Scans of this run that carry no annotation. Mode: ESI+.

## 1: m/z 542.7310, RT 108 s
BIG PEAKS: 290.8469	206.8858	122.9246

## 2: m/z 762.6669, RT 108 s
BIG PEAKS: 290.8469	274.8729	206.8858	190.9116	122.9246
MID-SIZE PEAKS: 442.7954	426.8212	358.8344	258.8995
SMALL PEAKS: 746.2403	374.8100	342.8608	290.8809

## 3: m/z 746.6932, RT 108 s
BIG PEAKS: 290.8478	274.8729	206.8856	190.9120	122.9246
MID-SIZE PEAKS: 426.8206	358.8326	258.8994
SMALL PEAKS: 406.0266	174.8763	60.0063

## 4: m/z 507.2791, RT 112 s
BIG PEAKS: 273.1206	156.0421
MID-SIZE PEAKS: 422.7349	334.7048	242.9473
SMALL PEAKS: 458.3305	309.8471	261.3053	163.9560	144.9513

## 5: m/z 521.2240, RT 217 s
BIG PEAKS: 521.2175	489.1933
MID-SIZE PEAKS: 503.2087	405.1367	333.0786	205.0462	163.0751	131.0493
SMALL PEAKS: 487.2169	402.1374	257.0620	221.1368	171.0263	87.9587

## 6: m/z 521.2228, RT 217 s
BIG PEAKS: 521.2173	489.1935
MID-SIZE PEAKS: 503.2104	487.2129	405.1373	361.1109	333.0795	171.0258	169.0464	163.0750	131.0490
SMALL PEAKS: 463.1783	289.0865	141.0510

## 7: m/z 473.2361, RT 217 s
BIG PEAKS: 473.2356
MID-SIZE PEAKS: 401.1478	179.0337	158.9964
SMALL PEAKS: 427.1645	422.7411	383.1371	307.0489	295.1872	293.1726	271.8625	219.0175	177.0072	75.0328

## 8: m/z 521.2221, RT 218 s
BIG PEAKS: 503.2097	489.1948	405.1378	361.1103	333.0787	318.0924	311.1272	229.0681	171.0266	169.0468	163.0751	141.0523	131.0490
MID-SIZE PEAKS: 463.1770

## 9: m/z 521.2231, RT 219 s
BIG PEAKS: 521.2169
MID-SIZE PEAKS: 489.1944	463.1697	361.1069	333.0789	330.3648	279.1019	259.0765	257.0637	229.0687	171.0259	169.0475	141.0522	131.0493

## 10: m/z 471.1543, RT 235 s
BIG PEAKS: 425.1478	323.1164	305.1057
MID-SIZE PEAKS: 443.1577	401.1776	365.1269	341.1267	263.0945	201.0368	158.9967
SMALL PEAKS: 453.2072	339.1405	281.1064	177.0068

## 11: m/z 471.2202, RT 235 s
BIG PEAKS: 471.2258	425.1479	323.1163
MID-SIZE PEAKS: 453.2096	443.1575	401.1768	365.1270	341.1264	339.1414	305.1059
SMALL PEAKS: 261.1458	201.0367	158.9965

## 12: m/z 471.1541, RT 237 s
BIG PEAKS: 453.2090	425.1481	339.1411	323.1165	305.1057
MID-SIZE PEAKS: 443.1611	401.1777	365.1265	341.1275	261.1461	203.0525	201.0371	158.9964
SMALL PEAKS: 185.0421

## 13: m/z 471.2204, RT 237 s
BIG PEAKS: 471.2261	425.1478	323.1163
MID-SIZE PEAKS: 453.2093	401.1790	365.1261	339.1409	305.1060	261.1466	201.0367
SMALL PEAKS: 443.1557	341.1270	185.0423	158.9966

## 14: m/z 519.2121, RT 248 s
BIG PEAKS: 473.2059	267.0901
MID-SIZE PEAKS: 455.1933	405.1426	353.1625	335.1523	311.1530	299.0618	293.1407	285.1007	223.1024	161.0589	137.0598	82.9078

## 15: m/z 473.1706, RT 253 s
BIG PEAKS: 427.1635	201.0367	195.0990
MID-SIZE PEAKS: 473.1711	455.2250	445.1739	339.1412	307.1208	283.1212	277.1770	275.1614	265.1111	203.0527
SMALL PEAKS: 293.1723

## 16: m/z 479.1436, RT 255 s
BIG PEAKS: 433.1378	319.1062	301.0956
MID-SIZE PEAKS: 479.1431
SMALL PEAKS: 451.1492	419.1407	219.0179

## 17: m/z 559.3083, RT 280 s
BIG PEAKS: 559.3088	443.1520
MID-SIZE PEAKS: 287.0369
SMALL PEAKS: 541.2231	527.2082	497.2353	479.2274	455.2226	399.1603	387.1601	293.1712	289.0519	275.1610	243.1014

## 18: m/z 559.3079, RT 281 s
BIG PEAKS: 559.3090	443.1519
SMALL PEAKS: 541.2242	529.2993	523.2155	515.2451	497.2354	479.2239	455.2239	399.1637	293.1715	289.0518	287.0372	275.1617

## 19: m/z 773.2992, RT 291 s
BIG PEAKS: 773.2972
MID-SIZE PEAKS: 563.2260	471.1643	415.1728	414.1632	203.0688	189.0514
SMALL PEAKS: 707.3528	561.2018	536.9460	437.7730	325.1044	103.8553

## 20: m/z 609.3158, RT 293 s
BIG PEAKS: 563.3100	383.2465
MID-SIZE PEAKS: 443.2675	355.1153	337.2056	219.1009
SMALL PEAKS: 609.3153	578.1579	447.0544	401.2560	82.9298	78.0191

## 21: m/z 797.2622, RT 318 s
BIG PEAKS: 797.2619	409.1118	201.0367	185.0419
MID-SIZE PEAKS: 670.4024	563.1673	410.1327	393.1147	334.6521	319.0767	249.0728	232.0703	231.0632	113.0215

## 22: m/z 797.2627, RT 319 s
BIG PEAKS: 797.2618	409.1106	201.0370	185.0420
MID-SIZE PEAKS: 563.1755	448.1989	410.1331	393.1147	249.0731	247.0576	232.0696	231.0635	113.0214	83.0109

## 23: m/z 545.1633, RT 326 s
BIG PEAKS: 545.1591
MID-SIZE PEAKS: 383.1698	365.2320	317.0841	273.1856
SMALL PEAKS: 511.3889	235.8828	152.0928	72.9803	64.0041	63.8971	58.9482

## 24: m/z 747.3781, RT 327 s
BIG PEAKS: 747.3767
MID-SIZE PEAKS: 734.9863	501.2321	487.2134
SMALL PEAKS: 605.0172	242.0808	82.9191

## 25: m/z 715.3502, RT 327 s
BIG PEAKS: 715.3492
MID-SIZE PEAKS: 697.3448	670.4286	469.2039	202.0144
SMALL PEAKS: 322.6589	56.9652

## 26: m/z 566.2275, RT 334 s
BIG PEAKS: 499.2208	457.2106	439.2003
MID-SIZE PEAKS: 525.2000	481.2115	480.2256
SMALL PEAKS: 522.2377	475.2213	237.0276	219.0176

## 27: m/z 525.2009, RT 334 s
BIG PEAKS: 507.2212	481.2419	457.2110	289.0529
MID-SIZE PEAKS: 463.2298	439.2024	294.9757	277.1759	259.1653	64.9493

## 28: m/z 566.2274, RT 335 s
BIG PEAKS: 499.2216	457.2105	439.1992
MID-SIZE PEAKS: 525.2002	481.2110
SMALL PEAKS: 551.1466	491.0099	480.2264	379.1810	272.1693	122.0474	82.9899

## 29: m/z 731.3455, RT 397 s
BIG PEAKS: 731.3456	645.2725	605.2413
MID-SIZE PEAKS: 713.3313	483.2174	363.0896	347.0945
SMALL PEAKS: 633.2735	626.5459	563.2292	551.2853	493.1568	460.5358	319.0993

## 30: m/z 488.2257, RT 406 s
BIG PEAKS: 442.1935	419.1771
MID-SIZE PEAKS: 437.1854	424.1832	401.1664	365.1463	334.7446
SMALL PEAKS: 334.7783	334.7069	222.2507	191.0333	148.0513	82.9112	60.0051

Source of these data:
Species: Helianthus tuberosus
MS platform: Orbitrap Fusion
This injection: setting: botanical garden, adult live plants; material: leaf
Study: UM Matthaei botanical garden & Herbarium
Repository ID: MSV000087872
